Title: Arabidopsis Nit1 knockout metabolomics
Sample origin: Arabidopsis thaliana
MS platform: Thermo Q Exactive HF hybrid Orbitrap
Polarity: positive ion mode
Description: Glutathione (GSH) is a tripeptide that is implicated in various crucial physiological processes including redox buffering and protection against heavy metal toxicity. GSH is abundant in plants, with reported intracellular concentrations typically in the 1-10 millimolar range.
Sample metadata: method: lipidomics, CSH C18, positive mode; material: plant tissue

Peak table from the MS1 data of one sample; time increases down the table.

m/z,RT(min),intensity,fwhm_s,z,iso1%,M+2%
411.2512,1.26,6.0e5,2,1,18,-
815.4562,1.26,3.5e5,2,1,42,-
373.2953,1.27,1.6e6,4,1,24,-
417.3342,1.27,4.0e5,5,1,35,-
632.3934,1.27,4.1e5,3,1,33,-
1045.0776,1.31,3.8e6,5,2,118,-
1044.8270,1.31,1.5e6,5,-,-,-
502.3169,1.31,1.0e6,3,1,34,-
530.3482,1.31,8.9e5,3,1,36,-
485.2903,1.31,5.2e5,3,1,39,-
836.6644,1.31,3.3e5,3,-,-,-
569.3092,1.31,3.2e5,3,1,38,-
690.4350,1.33,4.3e5,4,1,46,-
1048.5812,1.34,1.2e6,4,2,97,-
1048.8318,1.35,1.3e6,5,2,63,-
663.3722,1.35,3.7e5,8,-,-,-
1048.3308,1.35,4.2e5,5,-,-,-
327.1529,1.35,3.5e5,3,1,19,-
397.2937,1.36,3.4e5,3,1,31,-
125.9864,1.37,3.4e5,3,-,-,-
496.3404,1.38,2.6e6,3,1,26,4
673.4285,1.39,6.9e5,6,1,22,-
302.3057,1.39,3.5e5,4,1,23,-
409.2742,1.40,2.6e6,4,1,26,4
522.3563,1.40,4.1e5,3,1,33,-
141.0006,1.41,3.0e6,7,-,-,-
395.2774,1.42,3.7e6,3,1,24,-
784.4772,1.42,2.3e6,3,1,43,12
672.4245,1.42,1.9e6,6,-,-,-
418.3531,1.42,1.5e6,3,1,25,-
390.3219,1.42,1.4e6,3,1,21,-
355.2849,1.42,6.6e5,3,1,21,-
454.2935,1.42,6.3e5,3,1,20,-
373.2954,1.42,4.8e5,3,1,35,-
149.0235,1.42,4.0e6,7,-,-,-
291.2322,1.43,4.8e5,3,1,21,-
288.9222,1.45,3.8e5,57,-,-,-
125.9864,1.45,3.2e5,55,-,-,-
742.4298,1.46,3.5e5,3,1,45,-
273.2064,1.46,7.6e5,3,1,18,-
